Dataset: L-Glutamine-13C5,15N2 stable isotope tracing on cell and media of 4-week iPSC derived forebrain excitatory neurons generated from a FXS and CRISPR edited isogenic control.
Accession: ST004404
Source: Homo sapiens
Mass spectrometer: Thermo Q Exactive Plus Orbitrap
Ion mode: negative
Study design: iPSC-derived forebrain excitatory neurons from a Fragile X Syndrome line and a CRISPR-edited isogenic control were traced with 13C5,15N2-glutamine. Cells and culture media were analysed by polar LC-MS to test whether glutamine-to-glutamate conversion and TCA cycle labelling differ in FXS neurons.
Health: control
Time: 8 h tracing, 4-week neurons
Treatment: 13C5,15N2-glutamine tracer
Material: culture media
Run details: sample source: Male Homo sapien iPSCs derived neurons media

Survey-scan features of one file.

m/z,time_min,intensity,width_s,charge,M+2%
254.105,10.40,2.0e5,5,-,-
231.100,10.40,2.0e5,4,-,-
229.073,10.40,1.9e5,3,-,-
252.100,10.40,1.9e5,4,-,-
204.052,10.40,1.9e5,4,-,-
214.109,10.40,1.9e5,4,-,-
181.072,10.40,1.9e5,6,-,-
123.066,10.40,1.8e5,7,-,-
271.095,10.40,1.8e5,10,-,-
226.110,10.40,1.8e5,4,-,-
244.120,10.40,1.8e5,4,-,-
239.069,10.40,1.7e5,6,-,-
280.096,10.40,1.7e5,6,-,-
270.111,10.40,1.6e5,4,-,-
253.121,10.40,1.6e5,4,-,-
152.082,10.40,1.6e5,7,-,-
245.079,10.40,1.6e5,6,-,-
99.055,10.40,1.6e5,14,-,-
281.116,10.40,1.6e5,6,-,-
266.116,10.40,1.5e5,6,-,-
238.085,10.40,1.5e5,6,-,-
248.079,10.40,1.5e5,4,-,-
235.083,10.40,1.5e5,4,-,-
279.100,10.40,1.4e5,3,-,-
283.095,10.40,1.4e5,4,-,-
278.116,10.40,1.4e5,6,-,-
148.014,10.40,1.4e5,6,-,-
233.068,10.40,1.4e5,4,-,-
256.095,10.40,1.4e5,4,-,-
121.028,10.42,3.4e5,6,-,-
100.984,10.42,1.6e5,55,-,-
205.035,10.47,5.4e5,16,-,-
146.035,10.49,1.2e6,13,-,-
117.020,10.49,9.0e5,6,-,-
96.008,10.49,7.4e5,20,-,-
191.057,10.49,7.2e5,13,-,-
135.030,10.49,7.1e5,12,-,-
196.062,10.49,6.1e5,13,-,-
119.060,10.49,6.0e5,23,-,-
164.082,10.49,4.6e5,16,-,-
